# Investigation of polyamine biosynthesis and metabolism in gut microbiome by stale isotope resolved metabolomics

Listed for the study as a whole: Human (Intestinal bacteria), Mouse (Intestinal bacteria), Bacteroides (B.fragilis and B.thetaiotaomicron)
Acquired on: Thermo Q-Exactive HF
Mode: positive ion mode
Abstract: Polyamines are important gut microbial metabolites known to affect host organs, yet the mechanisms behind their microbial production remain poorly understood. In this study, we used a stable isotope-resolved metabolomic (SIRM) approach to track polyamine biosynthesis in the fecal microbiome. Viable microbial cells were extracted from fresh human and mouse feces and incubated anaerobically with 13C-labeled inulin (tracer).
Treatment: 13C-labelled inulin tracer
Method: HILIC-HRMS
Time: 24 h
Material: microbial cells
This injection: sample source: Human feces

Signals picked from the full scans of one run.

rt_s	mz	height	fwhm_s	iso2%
604	136.021	1.6e6	2	-
604	104.071	1.2e6	6	-
607	248.160	1.0e6	11	-
607	284.171	9.1e5	14	-
607	206.012	5.9e5	11	-
607	134.081	4.7e5	11	-
607	249.108	2.5e5	10	-
607	138.058	1.4e5	2	-
608	136.051	1.5e5	3	-
609	102.125	3.4e5	3	-
610	365.105	5.7e5	12	-
610	360.150	1.9e6	10	-
610	276.166	7.2e5	11	8
610	244.129	1.8e5	12	-
614	399.144	2.1e5	19	-
614	73.065	2.2e6	21	-
614	104.071	1.9e6	3	-
614	133.086	1.4e6	10	-
614	134.081	7.2e5	8	-
614	258.145	4.0e5	11	-
614	276.119	3.9e5	10	-
614	360.199	2.1e5	7	-
614	205.082	2.0e5	8	-
614	332.193	1.7e5	13	-
614	362.203	1.3e5	10	-
615	80.050	1.7e6	1	-
618	80.050	1.6e6	2	-
618	104.071	9.9e5	3	-
618	173.021	5.2e5	14	-
619	104.071	1.3e6	2	-
621	104.071	1.8e6	4	-
621	146.165	9.8e5	30	-
621	101.060	7.3e5	10	-
621	278.987	2.2e5	19	-
621	151.983	1.6e5	13	-
621	189.179	1.5e5	15	-
621	175.071	1.5e5	9	-
621	325.043	2.0e5	12	-
622	242.034	1.2e6	13	-
622	139.112	9.7e5	13	-
622	148.033	2.6e5	2	-
622	191.186	1.5e5	14	-
622	198.005	1.4e5	15	-
624	243.027	1.6e6	13	-
624	263.013	1.5e6	19	-
624	193.010	3.4e5	13	-
624	397.195	1.4e5	19	-
625	104.071	1.9e6	3	-
625	60.045	9.2e5	21	-
625	102.092	7.6e5	14	-
626	73.065	2.1e6	2	-
627	286.151	2.8e5	11	-
627	233.113	3.6e5	10	-
627	394.185	1.7e5	21	-
628	481.055	2.0e5	9	-
628	398.198	1.8e5	18	-
628	396.191	2.0e5	17	-
628	170.012	1.7e5	16	-
628	104.071	1.7e6	3	-
628	196.010	1.6e6	16	-
628	146.027	1.5e6	4	-
628	60.045	8.6e5	16	-
628	146.165	8.0e5	5	-
628	139.112	7.2e5	3	-
628	88.076	6.9e5	11	-
628	177.999	4.8e5	12	-
628	180.086	3.6e5	10	-
629	133.086	1.7e6	2	-
629	272.135	2.0e5	11	-
629	119.107	1.4e5	2	-
629	388.127	1.9e5	2	-
631	278.143	1.3e5	11	-
633	104.071	1.6e6	5	-
633	277.139	9.1e5	11	-
633	399.201	2.1e5	20	-
634	159.149	2.7e5	15	-
635	74.097	2.2e6	7	-
635	146.165	9.0e5	2	-
635	234.145	6.5e5	11	-
635	262.151	5.6e5	9	-
635	88.076	4.4e5	4	-
635	161.156	2.9e5	14	-
636	73.065	2.1e6	7	-
636	136.021	1.7e6	13	-
636	133.086	1.5e6	7	-
636	146.165	1.0e6	4	-
636	139.112	7.6e5	15	-
636	88.076	6.1e5	7	-
636	214.107	2.9e5	10	-
636	84.081	1.8e5	5	-
636	147.113	1.4e5	27	-
638	104.071	1.3e6	6	-
640	303.177	6.4e5	13	-
640	289.161	5.0e5	13	-
640	261.155	5.0e5	14	-
640	275.171	3.6e5	14	-
644	258.144	1.6e5	11	-
645	136.021	1.2e6	4	-
646	104.071	8.8e5	1	-
647	74.097	2.0e6	2	-
647	136.021	1.7e6	6	-
647	146.165	1.1e6	23	-
647	148.172	8.9e5	61	-
647	204.134	7.5e5	13	-
647	139.112	7.1e5	9	-
650	73.065	2.1e6	7	-
650	104.071	1.4e6	5	-
650	60.045	7.2e5	4	-
651	136.062	2.5e5	6	-
651	136.021	1.6e6	2	-
651	232.140	9.6e5	10	-
651	250.051	1.4e5	44	-
655	74.097	1.6e6	1	-
656	133.086	1.5e6	2	-
658	133.086	1.9e6	2	-
658	104.071	1.8e6	2	-
658	136.021	1.7e6	6	-
658	60.045	9.8e5	2	-
658	101.060	8.5e5	2	-
658	88.076	6.9e5	2	-
658	188.001	5.8e5	40	-
658	122.081	5.8e5	45	-
658	234.077	5.5e5	31	-
658	234.144	3.5e5	5	-
658	218.125	3.4e5	8	-
658	72.081	2.9e5	6	-
658	88.113	2.9e5	4	-
658	262.151	2.8e5	10	-
658	123.040	2.6e5	2	-
658	304.161	2.2e5	9	-
658	128.107	2.1e5	21	-
658	190.118	2.0e5	6	-
658	219.134	1.9e5	12	-
658	90.092	1.9e5	2	-
658	144.011	1.8e5	11	-
658	247.140	1.7e5	11	-
658	144.102	1.6e5	21	-
658	244.129	1.5e5	12	-
658	161.128	4.4e5	14	-
658	112.051	2.8e5	15	-
658	228.170	2.6e5	19	-
658	119.107	2.1e5	2	-
658	178.017	1.7e5	13	-
658	262.139	1.6e5	11	-
658	185.989	1.5e5	11	-
658	109.076	1.4e5	2	-
659	136.021	1.1e6	2	-
663	212.139	7.9e5	22	-
664	136.021	1.4e6	4	-
664	249.191	4.2e5	12	-
664	250.194	3.6e5	12	-
664	324.059	1.7e5	12	-
664	251.197	2.5e5	13	-
667	60.045	7.1e5	5	-
667	88.076	5.1e5	4	-
667	248.188	1.1e6	13	-
667	276.155	3.4e5	13	-
669	74.061	2.0e6	2	-
670	74.097	1.9e6	2	-
671	102.125	2.5e5	6	-
672	133.086	9.3e5	2	-
673	255.938	2.2e5	15	-
675	250.982	2.9e5	13	-
675	261.155	1.5e5	11	-
676	133.086	1.3e6	4	-
676	147.140	3.6e5	4	-
677	104.071	1.2e6	4	-
677	227.158	1.3e5	10	-
680	88.076	4.8e5	12	-
680	136.021	2.0e6	25	-
680	226.155	1.3e6	14	-
680	104.071	1.2e6	3	-
680	139.112	9.5e5	11	-
680	148.060	7.6e5	27	-
680	136.062	5.8e5	32	-
680	239.139	3.2e5	63	-
680	319.284	3.0e5	1	-
680	432.002	1.9e5	5	-
680	272.135	1.4e5	9	-
680	281.165	1.4e5	1	-
680	235.154	1.4e5	19	-
680	402.045	1.3e5	3	-
680	217.107	1.3e5	19	-
682	60.045	7.4e5	15	-
682	104.071	1.3e6	2	-
686	133.086	1.7e6	10	-
686	60.045	9.0e5	3	-
686	101.060	7.8e5	32	-
686	102.092	7.1e5	13	-
686	88.076	5.6e5	10	-
686	102.125	3.4e5	3	-
686	102.101	1.8e5	4	-
687	201.984	1.9e6	11	-
687	145.133	1.8e6	14	-
687	147.140	1.5e6	13	-
687	104.071	1.2e6	2	-
690	219.010	2.7e5	11	-
691	203.980	1.6e5	10	-
692	136.021	1.4e6	4	-
692	60.045	7.4e5	3	-
693	104.071	1.6e6	11	-
693	60.045	9.0e5	7	-
693	88.076	5.8e5	4	-
699	136.021	1.2e6	10	-
699	139.112	5.9e5	13	-
699	101.060	5.3e5	6	-
699	88.076	4.2e5	3	-
699	205.118	1.3e5	14	-
699	321.075	1.4e5	22	-
701	60.045	5.7e5	2	-
703	104.071	1.2e6	3	-
703	60.045	7.5e5	4	-
703	142.086	1.7e5	18	-
704	400.030	7.6e5	22	-
706	136.021	1.4e6	3	-
706	177.050	4.6e5	22	-
706	134.045	3.7e5	26	-
706	102.125	2.6e5	8	-
709	370.073	6.9e5	14	-
709	136.021	1.9e6	3	-
709	133.086	1.4e6	7	-
709	104.071	1.2e6	5	-
709	139.112	9.2e5	37	-
709	101.060	7.3e5	3	-
709	60.045	7.1e5	6	-
709	88.076	5.3e5	11	-
709	115.095	5.0e5	72	-
709	122.081	4.7e5	14	-
709	119.107	1.6e5	2	-
709	373.097	1.5e5	3	-
709	252.188	1.4e5	3	-
709	173.092	1.3e5	10	-
711	136.021	1.6e6	2	-
712	73.065	1.8e6	1	-
712	104.071	9.9e5	4	-
712	60.045	6.3e5	5	-
712	88.076	4.4e5	6	-
713	136.021	1.2e6	3	-
713	133.125	6.7e5	6	-
716	136.021	1.4e6	4	-
717	60.045	4.7e5	2	-
719	321.120	7.7e5	11	-
719	319.113	4.9e5	15	-
719	232.081	1.4e5	11	-
720	282.119	4.2e5	11	-
720	133.125	1.1e6	4	-
720	104.071	1.1e6	5	-
720	122.081	4.2e5	6	-
723	73.065	2.0e6	5	-
723	131.118	1.7e6	11	-
723	104.071	1.6e6	4	-
723	136.021	1.6e6	6	-
723	133.125	1.2e6	4	-
723	60.045	1.1e6	4	-
723	101.060	6.6e5	5	-
723	88.076	6.5e5	13	-
723	122.081	4.9e5	17	-
723	123.055	4.1e5	12	-
723	128.070	3.1e5	12	16
723	197.123	2.9e5	12	-
723	103.125	1.7e5	8	-
723	117.091	1.7e5	9	-
723	157.122	1.3e5	11	-
724	136.021	1.4e6	4	-
724	131.118	1.3e6	4	-
724	191.102	1.3e5	10	-
726	133.088	2.2e5	4	-
726	263.087	1.9e5	25	-
726	133.125	5.9e5	5	-
727	104.071	9.4e5	2	-
728	73.065	1.7e6	6	-
728	104.071	9.7e5	4	-
728	60.045	6.1e5	9	-
729	136.021	1.2e6	1	-
731	74.097	2.0e6	1	-
733	136.021	1.2e6	4	-
733	313.052	2.7e5	17	-
733	104.071	9.1e5	4	-
735	136.021	1.4e6	2	-
735	60.045	5.8e5	2	-
735	137.610	5.7e5	13	-
736	104.071	1.1e6	4	-
736	60.045	6.3e5	3	-
739	136.021	1.3e6	4	-
739	142.948	1.4e5	14	-
740	104.071	1.0e6	4	-
740	60.045	7.1e5	6	-
740	101.060	6.5e5	4	-
740	122.081	4.3e5	13	-
740	109.124	1.4e5	15	-
744	104.071	1.1e6	3	-
744	175.144	5.3e5	11	-
744	200.139	2.0e5	15	-
744	270.010	1.6e5	13	-
745	73.065	2.2e6	2	-
745	136.021	1.6e6	6	-
745	60.045	7.3e5	2	-
745	101.060	6.7e5	4	-
745	88.076	5.7e5	2	-
745	105.111	3.1e5	4	-
746	248.076	2.9e5	8	-
747	101.060	5.5e5	5	-
747	136.021	1.8e6	2	-
748	136.062	2.4e5	94	-
750	73.065	1.8e6	2	-
750	74.097	1.7e6	2	-
750	136.021	1.4e6	1	-
750	60.045	8.5e5	2	-
750	104.071	7.6e5	5	-
750	195.123	1.6e5	13	-
750	137.983	1.6e5	17	-
752	136.021	1.3e6	3	-
752	101.060	6.4e5	4	-
752	88.076	5.8e5	6	-
756	136.021	1.4e6	4	-
756	133.028	7.6e5	3	-
757	133.028	8.5e5	2	-
757	60.045	6.7e5	4	-
757	88.076	5.1e5	13	-
757	248.021	2.5e5	13	-
759	136.021	1.4e6	5	-
759	101.060	7.3e5	10	-
759	145.122	3.8e5	28	-
759	79.022	2.7e5	28	-
760	133.028	9.7e5	3	-
760	168.989	1.4e5	17	-
762	133.028	5.2e5	4	-
763	104.071	3.7e5	2	-
763	74.097	2.1e6	2	-
763	136.021	1.1e6	2	-
764	80.050	1.9e6	3	-
765	60.045	8.0e5	10	-
765	104.071	5.1e5	3	-
765	137.983	1.4e5	7	-
766	521.154	1.3e5	14	-
768	104.071	4.3e5	3	-
769	74.061	2.0e6	2	-
770	136.021	1.7e6	13	-
770	104.071	5.3e5	1	-
772	73.065	2.1e6	34	-
775	158.165	1.6e5	8	-
776	203.150	6.6e5	16	-
777	74.097	2.0e6	6	-
777	80.050	1.8e6	3	-
778	80.050	1.6e6	2	-
779	60.045	6.2e5	6	-
779	88.076	3.1e5	2	-
780	80.050	2.2e6	5	-
780	136.021	1.2e6	3	-
780	101.060	5.7e5	6	-
780	88.076	4.4e5	10	-
780	148.060	1.9e5	14	-
781	136.021	1.2e6	2	-
782	60.045	5.4e5	6	-
787	136.021	1.4e6	4	-
787	148.060	2.1e5	41	-
788	101.060	5.3e5	4	-
789	104.071	7.8e5	2	-
790	74.097	2.1e6	2	-
790	80.050	2.0e6	7	-
790	122.081	3.8e5	12	-
790	102.124	1.5e5	4	-
790	147.113	1.3e5	20	-
790	136.021	1.2e6	3	-
793	122.081	3.2e5	2	-
794	74.097	2.2e6	2	-
794	80.050	2.1e6	15	-
794	136.021	1.2e6	10	-
794	101.060	5.9e5	8	-
794	88.076	3.7e5	5	-
795	88.076	3.7e5	4	-
796	104.071	9.4e5	11	-
797	101.060	4.8e5	1	-
797	230.150	1.4e5	19	-
800	60.045	6.9e5	6	-
800	88.076	4.7e5	2	-
801	216.156	2.0e5	15	-
802	266.161	2.5e5	18	-
803	215.655	7.4e5	16	-
803	60.045	5.6e5	1	-
803	136.021	1.4e6	8	-
803	145.122	3.6e5	19	-
804	151.625	5.2e5	17	-
804	133.584	1.6e5	17	-
805	60.045	4.2e5	2	-
806	88.076	3.7e5	6	-
806	186.124	1.8e5	17	-
806	145.122	2.6e5	2	-
808	133.086	1.9e6	4	-
808	104.071	9.9e5	2	-
808	60.045	9.0e5	3	-
808	88.076	5.8e5	8	-
808	122.081	4.1e5	18	-
808	119.107	2.3e5	2	-
808	86.061	1.9e5	38	-
808	179.128	1.4e5	19	-
810	104.071	7.8e5	1	-
811	136.021	1.2e6	2	-
811	189.160	1.1e6	16	-
811	104.071	7.3e5	1	-
